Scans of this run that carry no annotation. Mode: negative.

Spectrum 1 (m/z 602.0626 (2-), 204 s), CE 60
109.0295; 30 / 123.0452; 31 / 137.0245; 27 / 229.0142; 27 / 249.0403; 29 / 275.0200; 63 / 289.0722; 56 / 300.9991; 100 / 467.0258; 52 / 493.0062; 42

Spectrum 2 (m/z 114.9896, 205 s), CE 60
68.9958; 100 / 69.9992; 3 / 78.9591; 3 / 97.9315; 12

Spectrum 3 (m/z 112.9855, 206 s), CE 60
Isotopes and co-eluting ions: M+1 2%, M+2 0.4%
68.9958; 100 / 112.9857; 3

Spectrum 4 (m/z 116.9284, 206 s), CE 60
71.0503; 40 / 73.0295; 2 / 99.9259; 90 / 116.9286; 100

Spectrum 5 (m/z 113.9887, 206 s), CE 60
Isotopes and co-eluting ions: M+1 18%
68.9958; 100 / 69.9991; 95 / 113.9889; 5

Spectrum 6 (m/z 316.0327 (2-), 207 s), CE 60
78.9591; 100 / 95.0139; 32 / 96.9697; 67 / 123.0086; 44 / 124.0168; 61 / 125.0246; 90 / 169.0140; 53 / 218.1034; 27 / 300.9984; 37 / 316.0331; 33

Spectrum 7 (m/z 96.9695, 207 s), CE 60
78.9591; 100 / 96.9696; 9

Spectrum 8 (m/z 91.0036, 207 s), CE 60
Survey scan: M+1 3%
53.0349; 100 / 56.9618; 78 / 62.9763; 89 / 70.3512; 99 / 71.5786; 95 / 74.1614; 81

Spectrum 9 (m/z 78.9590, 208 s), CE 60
62.9641; 1 / 78.9591; 100

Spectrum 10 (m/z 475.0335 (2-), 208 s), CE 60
95.0139; 38 / 123.0089; 47 / 125.0246; 34 / 145.0298; 19 / 163.0402; 15 / 201.0194; 20 / 229.0143; 28 / 275.0199; 48 / 300.9994; 100 / 391.0313; 31

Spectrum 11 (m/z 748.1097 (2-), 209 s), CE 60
125.0248; 10 / 145.0299; 7 / 203.0353; 7 / 229.0145; 9 / 231.0309; 8 / 249.0406; 24 / 275.0206; 19 / 289.0740; 8 / 300.9991; 100 / 302.0021; 7

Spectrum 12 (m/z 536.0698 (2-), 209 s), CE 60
145.0296; 10 / 203.0355; 7 / 229.0145; 9 / 249.0406; 14 / 257.0096; 8 / 275.0207; 19 / 283.9971; 11 / 289.0723; 7 / 299.9914; 8 / 300.9990; 100

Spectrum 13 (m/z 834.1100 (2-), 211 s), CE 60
149.0250; 63 / 161.0245; 56 / 165.0196; 69 / 177.0192; 90 / 249.0415; 30 / 300.9987; 77 / 309.0414; 28 / 327.0522; 100 / 467.0265; 44 / 493.0059; 62

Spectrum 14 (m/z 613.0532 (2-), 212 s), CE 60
137.0246; 33 / 145.0295; 15 / 201.0195; 15 / 229.0140; 20 / 249.0398; 19 / 257.0099; 14 / 275.0191; 46 / 299.9911; 24 / 300.9990; 100 / 322.9811; 33

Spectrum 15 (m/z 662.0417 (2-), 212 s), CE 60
125.0244; 13 / 137.0245; 34 / 145.0295; 12 / 173.0249; 13 / 229.0136; 12 / 275.0186; 36 / 289.0732; 21 / 299.9911; 17 / 300.9991; 100 / 322.9813; 21

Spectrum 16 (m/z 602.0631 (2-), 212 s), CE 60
109.0296; 30 / 123.0452; 27 / 137.0246; 25 / 245.0823; 24 / 249.0406; 28 / 275.0198; 67 / 289.0720; 53 / 300.9991; 100 / 467.0258; 52 / 493.0057; 35

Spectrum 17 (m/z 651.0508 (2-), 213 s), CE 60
109.0295; 25 / 137.0244; 34 / 249.0403; 32 / 275.0200; 58 / 289.0723; 59 / 299.9912; 26 / 300.9991; 100 / 457.0231; 45 / 467.0263; 39 / 493.0063; 45

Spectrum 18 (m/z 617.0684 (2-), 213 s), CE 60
91.4610; 23 / 125.0246; 14 / 145.0294; 13 / 201.0194; 13 / 203.0352; 17 / 229.0137; 15 / 231.0300; 13 / 249.0407; 41 / 275.0209; 25 / 300.9989; 100

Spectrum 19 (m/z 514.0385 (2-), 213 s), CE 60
123.0086; 29 / 125.0246; 41 / 145.0297; 30 / 191.0360; 28 / 203.0353; 29 / 231.0303; 41 / 248.0323; 39 / 249.0403; 100 / 275.0201; 46 / 300.9997; 58

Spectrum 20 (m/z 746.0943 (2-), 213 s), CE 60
109.0295; 30 / 125.0246; 100 / 137.0244; 33 / 161.0246; 32 / 275.0198; 38 / 289.0720; 54 / 300.9994; 74 / 407.0782; 43 / 467.0256; 36 / 493.0059; 34

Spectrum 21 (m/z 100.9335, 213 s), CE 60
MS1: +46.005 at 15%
55.0188; 2 / 59.0137; 3 / 73.0295; 7 / 83.9308; 17 / 100.9337; 100

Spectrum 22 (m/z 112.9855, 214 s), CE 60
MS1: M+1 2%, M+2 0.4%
68.9958; 100 / 112.9857; 2

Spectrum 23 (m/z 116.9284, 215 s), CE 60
71.0503; 4 / 73.0295; 3 / 99.9259; 93 / 116.9286; 100

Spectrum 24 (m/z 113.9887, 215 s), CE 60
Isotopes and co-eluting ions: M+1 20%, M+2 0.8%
68.9958; 100 / 69.9992; 97 / 113.9890; 5

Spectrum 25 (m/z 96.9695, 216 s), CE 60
78.9591; 100 / 96.9697; 9

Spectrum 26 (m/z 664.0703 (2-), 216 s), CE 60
109.0295; 37 / 123.0088; 40 / 123.0454; 40 / 125.0245; 61 / 249.0401; 38 / 275.0192; 75 / 289.0724; 55 / 300.9989; 100 / 467.0252; 41 / 493.0065; 51

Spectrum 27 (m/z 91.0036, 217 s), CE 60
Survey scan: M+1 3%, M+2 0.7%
54.7696; 94 / 56.8881; 86 / 59.7406; 91 / 86.0315; 100

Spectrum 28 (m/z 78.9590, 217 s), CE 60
62.9642; 1 / 78.9591; 100

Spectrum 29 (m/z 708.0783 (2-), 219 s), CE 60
123.0089; 40 / 125.0247; 30 / 145.0297; 20 / 161.0247; 21 / 229.0146; 19 / 231.0305; 22 / 249.0407; 60 / 275.0199; 35 / 299.9917; 24 / 300.9988; 100

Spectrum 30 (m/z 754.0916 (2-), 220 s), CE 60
109.0296; 22 / 125.0247; 37 / 137.0246; 20 / 177.0196; 42 / 289.0720; 31 / 300.9991; 100 / 302.0018; 28 / 407.0796; 50 / 467.0266; 20 / 493.0079; 21

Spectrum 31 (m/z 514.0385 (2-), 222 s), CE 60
91.4599; 39 / 125.0247; 48 / 175.0403; 35 / 203.0360; 38 / 229.0150; 35 / 231.0298; 66 / 249.0409; 100 / 275.0214; 43 / 301.0001; 54 / 746.5496; 30

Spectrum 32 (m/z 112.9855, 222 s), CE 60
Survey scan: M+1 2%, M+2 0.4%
68.9958; 100 / 112.9857; 2

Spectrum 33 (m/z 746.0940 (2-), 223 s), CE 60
109.0296; 31 / 123.0451; 32 / 125.0245; 91 / 137.0246; 35 / 161.0245; 40 / 249.0413; 46 / 289.0720; 57 / 300.9991; 100 / 407.0786; 42 / 467.0263; 31

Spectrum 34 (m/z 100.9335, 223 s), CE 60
59.0138; 3 / 73.0295; 5 / 78.8792; 1 / 83.9309; 16 / 100.9337; 100

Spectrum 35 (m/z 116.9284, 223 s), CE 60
73.0295; 2 / 99.9259; 93 / 116.9286; 100

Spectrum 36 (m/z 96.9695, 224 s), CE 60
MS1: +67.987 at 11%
78.9591; 100 / 96.9696; 9

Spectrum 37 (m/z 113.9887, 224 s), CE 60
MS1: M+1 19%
68.9958; 100 / 69.9992; 96 / 113.9889; 5

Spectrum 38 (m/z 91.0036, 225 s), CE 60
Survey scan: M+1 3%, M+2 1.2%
72.1647; 100

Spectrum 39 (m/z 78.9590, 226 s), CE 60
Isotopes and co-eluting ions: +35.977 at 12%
62.9642; 1 / 78.9591; 100

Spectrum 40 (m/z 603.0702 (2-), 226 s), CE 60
123.0452; 37 / 125.0245; 72 / 169.0145; 54 / 203.0354; 36 / 249.0401; 65 / 257.0100; 35 / 275.0194; 91 / 289.0729; 88 / 300.9999; 100 / 343.0110; 42

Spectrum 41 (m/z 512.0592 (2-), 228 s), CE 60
91.4603; 31 / 145.0292; 24 / 161.0251; 24 / 173.0235; 20 / 249.0427; 19 / 257.0103; 29 / 275.0197; 59 / 300.9992; 100 / 545.1893; 19 / 545.2866; 20

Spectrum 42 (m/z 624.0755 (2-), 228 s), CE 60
125.0245; 11 / 145.0299; 11 / 157.0296; 9 / 173.0240; 14 / 201.0190; 10 / 203.0359; 14 / 229.0145; 14 / 249.0400; 36 / 275.0201; 30 / 300.9990; 100

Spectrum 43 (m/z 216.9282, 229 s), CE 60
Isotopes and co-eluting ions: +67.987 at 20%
78.9591; 100 / 96.9696; 43

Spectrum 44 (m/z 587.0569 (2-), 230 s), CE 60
95.0139; 8 / 123.0454; 11 / 125.0246; 10 / 145.0299; 11 / 161.0250; 10 / 229.0136; 13 / 275.0206; 13 / 300.9992; 100 / 302.0030; 9 / 753.6572; 8

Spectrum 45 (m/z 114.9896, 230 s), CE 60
68.9958; 100 / 69.9991; 3 / 78.9592; 3 / 97.9313; 13 / 114.9904; 3

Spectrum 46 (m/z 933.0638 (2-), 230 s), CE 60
145.0295; 8 / 201.0197; 7 / 229.0144; 12 / 275.0197; 12 / 283.9961; 7 / 299.9917; 14 / 300.9991; 100 / 302.0031; 7 / 425.0146; 8 / 450.9928; 7

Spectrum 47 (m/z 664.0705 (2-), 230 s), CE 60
123.0089; 43 / 123.0454; 44 / 125.0247; 55 / 145.0296; 43 / 275.0200; 99 / 289.0727; 55 / 300.9993; 100 / 457.0236; 45 / 467.0267; 39 / 493.0031; 50

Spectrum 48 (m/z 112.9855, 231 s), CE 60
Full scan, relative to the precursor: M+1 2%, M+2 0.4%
68.9958; 100 / 112.9857; 3

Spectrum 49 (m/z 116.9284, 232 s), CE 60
73.0295; 3 / 99.9259; 86 / 116.9286; 100

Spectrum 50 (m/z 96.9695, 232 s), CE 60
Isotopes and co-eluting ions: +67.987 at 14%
78.9591; 100 / 96.9697; 9

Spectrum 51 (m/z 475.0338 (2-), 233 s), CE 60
95.0140; 37 / 123.0091; 42 / 124.0165; 29 / 125.0245; 51 / 133.0293; 30 / 173.0245; 31 / 229.0148; 47 / 245.0464; 26 / 275.0197; 43 / 300.9997; 100

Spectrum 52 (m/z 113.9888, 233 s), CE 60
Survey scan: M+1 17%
68.9958; 100 / 69.9992; 91 / 113.9890; 4

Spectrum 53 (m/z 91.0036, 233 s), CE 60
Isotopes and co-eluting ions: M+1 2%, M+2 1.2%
52.2549; 88 / 52.5928; 82 / 53.0155; 87 / 53.1463; 79 / 54.8129; 91 / 57.1317; 77 / 59.7588; 89 / 69.2907; 88 / 69.9596; 100

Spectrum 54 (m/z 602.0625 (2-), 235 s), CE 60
109.0295; 34 / 123.0453; 29 / 137.0246; 28 / 229.0144; 28 / 249.0400; 28 / 275.0197; 63 / 289.0723; 53 / 300.9991; 100 / 467.0259; 48 / 493.0055; 41

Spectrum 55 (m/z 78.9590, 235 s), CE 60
62.9642; 1 / 78.9591; 100

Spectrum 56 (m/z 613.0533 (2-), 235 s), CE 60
109.0295; 15 / 123.0450; 20 / 125.0245; 17 / 137.0246; 26 / 145.0295; 15 / 229.0141; 19 / 249.0408; 23 / 275.0198; 49 / 300.9991; 100 / 322.9816; 35

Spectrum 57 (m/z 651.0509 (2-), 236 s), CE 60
109.0296; 22 / 245.0818; 22 / 249.0397; 25 / 275.0195; 54 / 289.0725; 50 / 299.9907; 22 / 300.9990; 100 / 457.0220; 36 / 467.0244; 41 / 493.0056; 47

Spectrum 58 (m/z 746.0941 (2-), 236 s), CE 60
123.0453; 35 / 125.0245; 100 / 137.0240; 35 / 161.0249; 47 / 275.0190; 30 / 289.0724; 53 / 300.9983; 71 / 407.0775; 40 / 467.0250; 40 / 493.0049; 38

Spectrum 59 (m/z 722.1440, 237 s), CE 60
78.9592; 54 / 99.9891; 46 / 125.0248; 41 / 161.0243; 68 / 163.0043; 100 / 239.0397; 43 / 242.8091; 43 / 387.7195; 54 / 569.1532; 50

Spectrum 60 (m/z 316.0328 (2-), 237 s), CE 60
95.0138; 36 / 107.0139; 33 / 123.0089; 86 / 124.0167; 55 / 125.0243; 100 / 166.9990; 33 / 169.0145; 75 / 300.9992; 48 / 313.0575; 27 / 316.0337; 38

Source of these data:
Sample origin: Quercus ilex
MS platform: Thermo Q Exactive Orbitrap
Method: negative mode
Treatment: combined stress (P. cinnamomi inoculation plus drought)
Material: leaf
Time: day 12
Sample: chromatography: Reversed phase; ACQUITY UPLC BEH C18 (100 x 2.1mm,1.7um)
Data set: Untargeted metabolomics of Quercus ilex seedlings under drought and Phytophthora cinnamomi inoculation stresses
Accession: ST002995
